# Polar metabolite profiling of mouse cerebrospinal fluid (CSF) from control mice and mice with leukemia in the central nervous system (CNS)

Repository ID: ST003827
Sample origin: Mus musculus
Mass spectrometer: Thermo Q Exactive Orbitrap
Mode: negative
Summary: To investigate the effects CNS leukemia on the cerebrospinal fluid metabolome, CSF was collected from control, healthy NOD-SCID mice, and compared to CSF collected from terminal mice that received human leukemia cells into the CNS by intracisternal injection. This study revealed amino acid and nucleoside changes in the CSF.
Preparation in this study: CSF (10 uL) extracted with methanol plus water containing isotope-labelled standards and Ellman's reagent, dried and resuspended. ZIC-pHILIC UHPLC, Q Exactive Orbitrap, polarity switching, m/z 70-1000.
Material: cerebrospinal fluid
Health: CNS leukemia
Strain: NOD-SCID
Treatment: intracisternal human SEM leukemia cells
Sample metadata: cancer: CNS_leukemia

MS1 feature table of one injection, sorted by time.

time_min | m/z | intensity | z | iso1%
2.72 | 380.057 | 5.8e5 | - | -
2.72 | 84.009 | 5.2e5 | - | -
2.74 | 353.052 | 2.4e6 | 1 | 15
2.74 | 122.003 | 2.1e6 | - | -
2.74 | 226.036 | 1.4e6 | - | -
2.74 | 139.007 | 9.8e5 | - | -
2.74 | 85.030 | 9.0e5 | - | -
2.74 | 477.008 | 8.1e5 | - | -
2.74 | 279.015 | 6.5e5 | 1 | 27
2.74 | 163.113 | 5.2e5 | - | -
2.74 | 223.980 | 5.1e5 | - | -
2.74 | 242.067 | 4.5e5 | - | -
2.77 | 161.989 | 4.2e6 | - | -
2.77 | 123.056 | 2.7e6 | - | -
2.77 | 179.000 | 1.0e6 | - | -
2.77 | 355.031 | 7.0e5 | - | -
2.77 | 144.030 | 6.0e5 | - | -
2.77 | 135.002 | 4.8e5 | - | -
2.77 | 133.051 | 4.4e5 | - | -
2.80 | 197.009 | 1.9e6 | - | -
2.80 | 115.040 | 1.7e6 | - | -
2.80 | 413.943 | 1.2e6 | - | -
2.80 | 210.041 | 7.6e5 | - | -
2.80 | 148.988 | 6.8e5 | - | -
2.82 | 154.999 | 1.7e6 | - | -
2.82 | 275.013 | 1.3e6 | - | -
2.84 | 646.988 | 1.1e6 | - | -
2.85 | 170.001 | 5.2e6 | 1 | 8
2.85 | 209.003 | 3.1e6 | - | -
2.85 | 138.002 | 2.2e6 | - | -
2.85 | 120.067 | 1.5e6 | - | -
2.85 | 261.937 | 1.2e6 | - | -
2.85 | 549.951 | 9.2e5 | - | -
2.85 | 148.023 | 5.8e5 | - | -
2.85 | 127.051 | 5.4e5 | - | -
2.85 | 289.057 | 4.8e5 | - | -
2.88 | 123.056 | 3.8e6 | - | -
2.88 | 178.984 | 1.2e6 | - | -
2.88 | 126.012 | 5.4e5 | - | -
2.88 | 284.024 | 5.1e5 | - | -
2.88 | 165.056 | 4.5e5 | - | -
2.90 | 295.010 | 1.1e6 | 1 | 21
2.90 | 219.078 | 7.0e5 | - | -
2.90 | 447.025 | 6.1e5 | - | -
2.90 | 186.041 | 4.4e5 | - | -
2.93 | 220.019 | 4.5e6 | - | -
2.93 | 223.036 | 2.2e6 | - | -
2.93 | 310.003 | 1.8e6 | - | -
2.93 | 335.041 | 7.0e5 | - | -
2.93 | 327.036 | 4.8e5 | 1 | 31
2.95 | 468.954 | 1.3e6 | 1 | 23
2.96 | 364.062 | 3.3e6 | 1 | 16
2.96 | 116.035 | 1.7e6 | - | -
2.96 | 122.995 | 1.5e6 | - | -
2.96 | 98.025 | 1.5e6 | - | -
2.96 | 120.009 | 1.1e6 | - | -
2.96 | 165.997 | 1.1e6 | - | -
2.96 | 136.040 | 8.6e5 | - | -
2.96 | 188.987 | 8.4e5 | - | -
2.96 | 149.994 | 8.0e5 | - | -
2.96 | 101.061 | 7.4e5 | - | -
2.96 | 124.003 | 6.7e5 | - | -
2.96 | 483.036 | 6.3e5 | 1 | 23
2.96 | 212.057 | 5.7e5 | - | -
2.96 | 72.046 | 5.4e5 | - | -
2.96 | 174.997 | 5.3e5 | - | -
2.96 | 239.020 | 5.1e5 | - | -
2.96 | 164.035 | 4.4e5 | - | -
2.98 | 193.062 | 1.1e6 | - | -
2.98 | 101.044 | 8.3e5 | - | -
2.98 | 72.009 | 6.6e5 | - | -
2.98 | 213.041 | 5.1e5 | - | -
2.98 | 447.004 | 4.5e5 | - | -
3.01 | 125.036 | 4.3e6 | - | -
3.01 | 141.019 | 2.4e6 | - | -
3.01 | 241.036 | 1.9e6 | - | -
3.01 | 209.009 | 1.5e6 | - | -
3.01 | 87.009 | 1.4e6 | - | -
3.01 | 143.035 | 1.1e6 | - | -
3.01 | 465.073 | 1.1e6 | 1 | 25
3.01 | 133.994 | 7.5e5 | - | -
3.01 | 265.036 | 7.3e5 | - | -
3.01 | 225.052 | 5.4e5 | - | -
3.01 | 192.013 | 4.8e5 | - | -
3.04 | 99.009 | 4.5e6 | - | -
3.04 | 241.083 | 2.4e6 | 1 | 11
3.04 | 136.994 | 2.3e6 | - | -
3.04 | 742.956 | 1.6e6 | 1 | 29
3.04 | 228.023 | 1.1e6 | 1 | 13
3.04 | 348.978 | 1.0e6 | - | -
3.04 | 453.025 | 6.6e5 | 1 | 10
3.04 | 232.988 | 6.2e5 | - | -
3.06 | 117.056 | 2.6e6 | - | -
3.06 | 122.003 | 2.0e6 | - | -
3.06 | 166.051 | 1.1e6 | - | -
3.06 | 181.062 | 9.6e5 | - | -
3.06 | 370.973 | 8.4e5 | 2 | 40
3.06 | 424.958 | 4.8e5 | 1 | 30
3.06 | 261.062 | 4.7e5 | - | -
3.08 | 407.002 | 4.2e6 | 1 | 22
